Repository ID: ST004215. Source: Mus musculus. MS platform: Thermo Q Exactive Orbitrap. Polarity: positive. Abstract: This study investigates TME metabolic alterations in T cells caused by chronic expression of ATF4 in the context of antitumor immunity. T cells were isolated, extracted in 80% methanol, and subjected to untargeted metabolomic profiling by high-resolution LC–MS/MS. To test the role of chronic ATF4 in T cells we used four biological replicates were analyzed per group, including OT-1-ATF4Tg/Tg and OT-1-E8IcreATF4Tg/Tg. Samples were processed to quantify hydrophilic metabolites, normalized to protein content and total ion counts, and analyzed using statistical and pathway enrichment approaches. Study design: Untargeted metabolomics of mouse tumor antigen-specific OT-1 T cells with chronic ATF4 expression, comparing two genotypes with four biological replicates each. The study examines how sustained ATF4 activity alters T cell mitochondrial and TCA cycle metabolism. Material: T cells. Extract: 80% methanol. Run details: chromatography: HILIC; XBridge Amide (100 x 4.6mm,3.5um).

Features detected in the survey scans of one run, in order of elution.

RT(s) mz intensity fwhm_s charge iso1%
181 424.2820 7.8e5 8 - -
181 386.3261 5.9e5 8 - -
183 398.2407 1.8e6 20 - -
183 352.3205 8.6e5 8 1 26
185 393.2855 4.2e8 8 1 25
185 768.5357 5.2e7 7 1 47
185 376.2585 4.4e7 8 1 21
185 414.2148 6.8e6 25 1 23
185 789.4655 4.1e6 10 1 49
185 85.3921 2.1e6 7 - -
185 773.4913 1.6e6 10 1 48
185 751.5086 1.6e6 7 1 46
185 507.3540 1.3e6 8 1 30
185 85.3906 1.1e6 7 - -
185 98.3201 9.8e5 10 - -
185 85.5036 8.8e5 7 - -
185 493.3381 7.0e5 7 1 26
186 132.1018 3.4e7 10 - -
186 538.5195 2.1e6 12 1 43
186 434.3121 1.9e6 18 1 27
186 766.5573 1.6e6 10 1 50
186 122.0811 1.0e6 13 - -
186 428.3558 5.9e5 8 - -
186 336.3259 5.4e5 8 - -
188 372.2928 2.3e6 5 1 23
188 599.3895 1.1e6 7 1 37
190 432.2376 1.2e7 7 1 27
190 453.1669 3.5e6 7 1 26
190 473.2642 1.0e6 5 - -
190 839.3379 7.0e5 5 - -
190 256.2270 6.4e5 7 - -
191 404.2062 4.4e7 8 1 24
191 132.1019 3.7e7 32 - -
191 425.1356 9.8e6 8 1 24
191 118.0862 8.8e6 32 - -
191 387.1801 8.0e6 8 1 23
191 445.2328 2.1e6 10 1 23
191 811.3069 1.6e6 5 1 47
191 790.3772 1.4e6 5 1 51
191 409.1615 1.1e6 8 1 21
191 479.3587 7.6e5 7 1 23
193 404.2171 2.1e6 8 1 29
193 292.2017 1.5e6 8 1 16
193 387.1926 1.3e6 8 1 24
195 228.1957 2.0e7 7 1 13
195 83.0603 7.3e6 5 - -
195 166.0862 5.3e6 29 - -
195 309.2282 2.9e6 8 1 16
195 266.1516 2.2e6 8 1 14
195 250.1776 1.4e6 8 1 12
195 150.0583 1.3e6 33 - -
195 330.1575 1.0e6 7 - -
195 437.3734 9.8e5 7 - -
195 122.0811 9.3e5 7 - -
196 391.2701 1.9e6 7 1 21
196 214.1801 1.6e6 8 1 10
196 458.3222 6.2e5 7 1 29
200 420.2013 2.4e6 8 1 23
200 200.1644 5.8e5 10 - -
200 403.1746 5.2e5 8 - -
205 316.2114 1.8e6 10 1 16
206 83.0603 7.9e6 35 - -
206 419.1695 1.2e6 15 1 24
208 466.1750 5.5e6 7 1 20
210 485.3581 1.5e6 12 1 28
210 219.1126 5.2e5 7 - -
211 700.5702 2.5e6 7 1 43
211 436.1961 1.4e6 14 1 23
211 122.0811 9.5e5 17 1 6
213 257.2221 5.3e5 7 - -
215 81.0447 3.4e6 10 - -
215 521.3348 5.3e5 14 1 29
218 832.5840 1.5e6 8 1 56
220 810.5985 9.0e6 8 1 52
220 808.5831 6.9e6 7 1 50
220 806.5679 3.6e6 7 1 51
220 836.6129 2.7e6 7 1 47
220 834.5991 2.6e6 7 1 51
220 768.5880 2.5e6 8 1 48
220 794.6036 2.0e6 7 1 46
220 370.4039 1.8e6 8 1 27
220 796.6182 1.0e6 8 1 54
220 792.5880 7.5e5 8 1 52
222 782.5675 1.2e7 7 1 51
222 784.5824 8.3e6 8 1 46
222 838.6283 1.6e6 7 1 51
222 780.5521 1.4e6 7 1 49
222 748.5254 1.3e6 8 1 54
222 770.6018 1.1e6 7 1 42
222 342.3726 5.6e5 7 1 24
223 758.5674 1.8e7 8 1 45
223 786.5985 1.5e7 8 1 50
223 756.5519 1.5e6 7 1 36
223 744.5887 1.5e6 8 1 45
223 750.5406 1.2e6 8 1 45
223 772.5825 1.1e6 8 1 53
223 84.2845 7.3e5 8 - -
223 772.6185 7.3e5 10 1 50
223 87.3991 5.8e5 7 - -
223 754.5350 5.5e5 10 1 49
